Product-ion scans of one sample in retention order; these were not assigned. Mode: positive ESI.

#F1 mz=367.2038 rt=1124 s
253.258 4; 277.043 6; 295.320 5; 303.144 16; 307.076 6
310.193 5; 321.183 17; 322.187 4; 331.202 23; 337.251 4
339.230 5; 348.219 17; 349.062 74; 351.282 9; 352.159 100
353.170 23

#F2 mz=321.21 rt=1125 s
219.097 15; 259.152 5; 275.136 6; 285.113 11; 303.098 100

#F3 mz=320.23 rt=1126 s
136.061 5; 184.142 7; 198.099 9; 210.099 5; 224.247 9
226.217 5; 242.198 12; 256.293 13; 274.000 5; 284.111 42
302.142 100; 303.042 5

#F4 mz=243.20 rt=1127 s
120.918 5; 172.937 4; 179.040 7; 182.911 11; 184.072 5
187.108 5; 189.231 18; 197.177 14; 199.154 6; 201.137 15
207.009 34; 215.238 12; 222.233 6; 225.090 100; 225.999 10

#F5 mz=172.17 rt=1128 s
59.984 5; 115.990 38; 130.070 100; 154.090 5

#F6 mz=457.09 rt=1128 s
267.176 5; 273.186 5; 283.132 5; 311.208 24; 329.293 59
356.980 4; 375.445 4; 393.144 12; 410.962 29; 420.174 6
421.150 19; 429.150 5; 438.242 21; 439.073 100

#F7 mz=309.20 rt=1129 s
249.175 10; 251.045 5; 263.139 12; 273.107 17; 277.194 5
281.141 9; 291.075 100; 292.059 7

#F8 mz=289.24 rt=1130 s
149.005 8; 177.077 5; 189.059 6; 191.110 13; 229.144 4
243.071 11; 253.088 11; 271.123 100

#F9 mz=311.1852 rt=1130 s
118.949 4; 157.064 13; 174.943 9; 237.011 24; 255.051 31
293.039 100

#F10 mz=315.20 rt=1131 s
241.273 4; 251.297 8; 255.150 5; 269.095 9; 273.069 7
279.096 10; 297.100 100; 298.010 19; 315.203 7

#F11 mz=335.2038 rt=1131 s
189.135 12; 191.031 20; 203.061 16; 205.178 10; 217.006 27
226.146 27; 229.130 12; 231.092 25; 242.100 7; 243.191 13
245.155 24; 257.086 8; 259.184 11; 263.198 13; 271.127 50
275.058 14; 277.050 8; 284.106 22; 288.126 11; 289.076 29
299.091 21; 317.098 100

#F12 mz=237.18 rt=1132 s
112.987 9; 125.068 4; 140.955 14; 147.070 5; 149.029 4
163.047 6; 165.105 7; 177.118 19; 179.050 5; 180.973 9
191.052 19; 195.149 7; 201.186 9; 209.117 29; 219.110 100
222.059 4

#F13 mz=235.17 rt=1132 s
122.963 4; 149.186 4; 159.150 6; 161.136 6; 163.163 15
175.024 24; 177.117 8; 179.073 27; 189.198 20; 191.138 8
193.016 33; 199.071 7; 207.120 10; 217.010 100

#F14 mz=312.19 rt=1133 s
156.944 6; 158.092 7; 175.897 8; 237.056 5; 237.987 19
255.031 10; 256.106 30; 293.993 100

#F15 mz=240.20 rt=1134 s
110.913 11; 128.085 11; 130.053 100; 222.042 9; 223.054 4

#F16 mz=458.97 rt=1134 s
396.898 38; 397.966 7; 440.173 7; 440.992 100; 441.953 18

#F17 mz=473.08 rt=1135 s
276.954 12; 279.041 9; 297.091 8; 315.131 16; 327.098 6
345.260 9; 408.929 9; 413.332 7; 425.058 5; 427.098 19
431.290 6; 436.272 5; 437.187 27; 454.205 28; 455.094 100
456.027 4

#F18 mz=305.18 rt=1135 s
162.960 36; 231.177 5; 245.163 4; 247.254 7; 259.054 15
269.175 11; 286.191 5; 287.153 100; 287.871 5

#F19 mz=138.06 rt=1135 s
95.879 100; 96.875 54; 110.071 21; 119.986 29; 120.845 57

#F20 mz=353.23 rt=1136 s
289.166 5; 292.995 8; 307.078 11; 317.130 14; 325.157 5
335.128 100; 335.846 5

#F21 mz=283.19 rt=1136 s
195.100 6; 227.083 7; 237.046 11; 239.136 4; 240.987 6
247.164 15; 249.168 16; 255.200 9; 265.128 100

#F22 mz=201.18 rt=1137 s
145.055 9; 155.033 5; 159.112 14; 173.089 72; 183.163 100

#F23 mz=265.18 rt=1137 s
219.143 11; 221.083 7; 223.023 4; 229.204 5; 237.008 21
247.072 100

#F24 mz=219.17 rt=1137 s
95.042 6; 106.983 5; 113.014 4; 123.103 6; 130.998 6
134.943 9; 137.005 21; 145.112 9; 146.988 19; 149.058 11
153.013 5; 158.969 21; 161.012 18; 163.169 18; 173.051 21
175.027 12; 177.116 34; 191.127 18; 201.087 100; 202.018 8
203.082 20; 203.863 7

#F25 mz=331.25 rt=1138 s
267.273 6; 285.127 12; 294.725 4; 295.236 54; 303.274 5
313.097 100

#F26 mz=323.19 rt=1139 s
263.131 6; 276.992 15; 286.982 17; 291.151 4; 295.113 7
305.124 100

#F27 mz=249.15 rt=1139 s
176.959 6; 189.089 11; 191.075 5; 193.012 5; 203.158 11
207.086 6; 213.105 6; 221.128 8; 231.066 100; 232.054 4

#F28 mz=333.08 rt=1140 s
269.184 13; 271.038 7; 273.139 6; 287.081 28; 297.153 19
305.213 8; 314.213 15; 315.120 100

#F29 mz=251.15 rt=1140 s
122.987 4; 163.092 4; 178.982 4; 187.115 4; 189.088 5
191.025 13; 193.080 5; 195.154 9; 200.173 6; 201.084 71
202.128 4; 205.073 18; 215.149 8; 223.032 4; 232.237 4
233.047 100

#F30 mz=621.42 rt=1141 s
322.085 12; 378.991 14; 393.310 16; 406.006 9; 460.312 14
495.022 11; 535.026 9; 541.080 11; 550.151 8; 557.080 10
558.027 10; 559.221 9; 563.417 12; 574.952 9; 575.479 16
576.224 15; 585.231 52; 585.921 22; 589.390 8; 603.102 100
604.190 44; 604.690 9

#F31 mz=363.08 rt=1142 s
193.168 5; 217.085 16; 218.072 9; 231.125 4; 235.106 33
236.090 9; 281.202 10; 285.337 5; 298.857 4; 301.028 7
303.153 14; 305.207 15; 317.087 17; 318.171 5; 319.089 6
321.172 6; 327.044 22; 335.287 4; 344.160 42; 345.050 100

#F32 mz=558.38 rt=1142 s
171.126 45; 215.114 4; 371.179 5; 403.206 6; 413.107 5
445.315 5; 461.244 4; 477.071 7; 490.309 4; 495.133 9
496.324 8; 512.228 6; 513.118 13; 515.209 5; 522.176 14
523.203 10; 527.249 4; 539.482 7; 540.151 48; 541.057 100
544.708 5

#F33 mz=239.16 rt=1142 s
113.020 5; 123.094 5; 152.967 5; 165.132 11; 179.157 10
181.168 6; 183.035 6; 193.039 9; 197.027 12; 203.097 9
211.128 8; 221.050 100; 221.990 16

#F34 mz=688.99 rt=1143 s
294.820 7; 339.332 12; 341.274 10; 360.166 10; 377.271 6
476.101 10; 512.190 13; 520.833 7; 524.785 10; 561.089 13
579.163 7; 626.888 8; 629.381 6; 631.617 10; 633.091 16
637.750 7; 652.310 16; 653.055 18; 657.507 6; 660.094 9
670.122 50; 671.139 100

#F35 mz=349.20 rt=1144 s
187.158 12; 261.121 8; 285.115 4; 289.117 7; 291.314 6
303.229 12; 313.187 11; 331.133 100; 332.082 4

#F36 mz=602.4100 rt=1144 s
171.162 14; 309.135 4; 477.280 5; 504.988 4; 515.556 4
527.943 6; 537.987 4; 539.183 14; 542.816 10; 558.126 9
559.259 9; 560.726 4; 566.312 11; 567.233 6; 584.154 32
585.173 100

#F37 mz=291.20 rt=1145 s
177.080 5; 220.122 4; 227.074 5; 231.027 5; 233.233 5
235.069 5; 247.200 5; 249.104 4; 255.259 6; 261.076 4
263.225 7; 273.100 100; 274.049 4; 291.202 21

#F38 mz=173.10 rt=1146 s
66.957 7; 94.909 62; 115.961 24; 117.077 6; 129.109 10
130.038 58; 131.032 34; 131.904 14; 143.047 21; 144.982 100
154.935 22; 158.160 5

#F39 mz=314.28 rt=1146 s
152.856 5; 155.978 4; 173.018 5; 188.141 6; 212.145 6
227.102 5; 236.148 5; 240.145 7; 243.999 6; 254.155 10
257.982 7; 268.035 14; 269.042 83; 270.954 5; 271.977 5
278.097 8; 282.016 13; 286.339 7; 294.116 4; 296.134 100
297.002 25; 299.065 5

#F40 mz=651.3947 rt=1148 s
225.105 12; 403.232 6; 431.524 6; 507.264 51; 523.274 16
524.150 27; 571.363 13; 572.865 8; 577.336 6; 579.754 7
587.151 5; 589.815 12; 594.589 8; 602.630 9; 605.322 11
607.442 10; 614.951 44; 615.571 13; 616.259 8; 633.190 100
634.051 14; 642.251 8

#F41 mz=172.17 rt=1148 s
116.062 41; 130.078 100; 154.067 4; 155.091 5

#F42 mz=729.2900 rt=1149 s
280.964 29; 367.160 45; 385.331 15; 453.133 62; 471.267 100
485.745 8; 539.233 67; 549.752 7; 556.877 10; 557.481 27
565.024 7; 625.214 98; 643.208 92; 675.199 8; 683.323 18
685.451 27; 692.929 10; 693.456 8; 694.051 9; 696.947 9
711.084 76; 711.817 13

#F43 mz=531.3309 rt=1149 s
209.248 5; 215.143 20; 216.977 10; 233.239 9; 245.047 7
251.251 6; 319.162 6; 339.068 5; 381.281 6; 403.066 17
459.224 6; 466.875 6; 469.244 8; 471.200 7; 484.932 21
487.324 20; 495.059 25; 496.394 8; 504.530 7; 513.073 100
513.848 15; 522.124 6

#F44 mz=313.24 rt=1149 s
223.000 4; 231.238 4; 239.022 7; 253.185 11; 267.187 26
270.007 4; 271.087 9; 277.176 15; 280.968 5; 285.263 6
295.050 100; 296.220 4

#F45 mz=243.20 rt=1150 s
187.188 4; 189.046 10; 197.040 6; 201.015 4; 207.133 62
214.999 6; 225.019 100

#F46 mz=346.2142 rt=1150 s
154.962 9; 172.084 47; 200.082 6; 246.005 43; 292.194 100
300.130 4; 301.166 7; 310.098 18; 311.271 5; 328.148 56
329.178 9

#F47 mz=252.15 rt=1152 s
163.049 12; 164.039 13; 178.119 6; 179.032 13; 180.045 17
191.007 50; 192.056 92; 200.121 23; 201.086 47; 205.097 43
206.037 100; 224.161 4; 233.108 17; 234.080 73; 235.103 5

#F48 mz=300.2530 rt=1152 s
255.069 100; 282.085 25; 282.987 33

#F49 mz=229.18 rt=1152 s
159.047 6; 168.984 7; 173.220 5; 183.218 4; 185.008 9
187.204 8; 188.088 5; 193.008 12; 200.999 14; 211.013 100

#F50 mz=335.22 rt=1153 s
235.079 7; 261.014 4; 271.033 8; 275.160 7; 289.066 9
299.155 13; 317.032 100; 318.093 4

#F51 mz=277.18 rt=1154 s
149.095 6; 167.059 4; 203.010 11; 216.946 10; 220.968 9
231.143 17; 233.131 5; 235.130 19; 241.159 13; 248.930 10
250.142 4; 259.063 100; 260.148 5

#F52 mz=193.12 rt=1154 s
56.969 11; 108.911 12; 137.002 100; 151.039 4; 165.075 7
175.070 10

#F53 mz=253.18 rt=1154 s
164.991 11; 178.968 8; 180.047 6; 181.010 25; 190.995 7
192.074 28; 192.996 92; 199.162 4; 200.047 43; 201.080 14
202.197 10; 205.069 7; 206.027 27; 207.061 93; 217.121 7
234.128 9; 235.101 100; 236.039 4

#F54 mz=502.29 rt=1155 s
205.968 4; 251.109 100; 252.080 96; 375.266 4; 456.417 6
466.188 4; 484.199 10

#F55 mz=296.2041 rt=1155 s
151.197 4; 179.933 5; 236.121 4; 237.156 4; 242.223 6
250.230 17; 251.119 100; 254.105 6; 260.154 20; 264.219 4
268.053 7; 277.151 4; 278.118 75; 279.156 13; 281.288 5

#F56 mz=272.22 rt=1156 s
184.060 4; 192.189 8; 212.167 14; 213.213 9; 226.168 11
228.229 12; 230.114 13; 231.176 6; 240.105 9; 244.056 11
254.084 100; 255.048 72

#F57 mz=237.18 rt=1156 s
107.092 5; 109.079 6; 123.062 8; 149.103 4; 161.084 6
163.071 5; 175.062 6; 177.122 31; 179.163 9; 181.056 8
191.119 7; 195.116 5; 201.258 14; 209.156 4; 219.063 100

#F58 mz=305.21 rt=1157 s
144.948 13; 186.976 31; 217.186 9; 241.101 7; 247.179 4
259.042 14; 259.995 13; 261.112 5; 263.238 5; 269.105 19
272.989 10; 277.221 6; 287.126 100

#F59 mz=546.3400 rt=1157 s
210.823 10; 295.213 8; 338.974 9; 346.266 6; 419.352 6
465.264 6; 468.562 9; 473.432 6; 477.301 9; 482.060 13
483.333 15; 487.144 8; 489.331 10; 501.067 15; 503.241 6
510.037 12; 511.088 26; 527.005 7; 527.580 16; 528.144 100
529.164 68; 531.019 10

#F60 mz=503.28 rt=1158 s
207.184 4; 251.075 89; 252.090 45; 253.098 100; 467.260 5
485.150 20

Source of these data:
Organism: Spheciospongia vesparium
Acquired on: 7T LTQ FT Ultra, Thermo Fisher Scientific
This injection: treatment: exhalent seawater; method: reverse phase LC, positive ESI, FT-ICR; material: seawater dissolved organic matter extract; setting: near-shore hard bottom reef
Dataset: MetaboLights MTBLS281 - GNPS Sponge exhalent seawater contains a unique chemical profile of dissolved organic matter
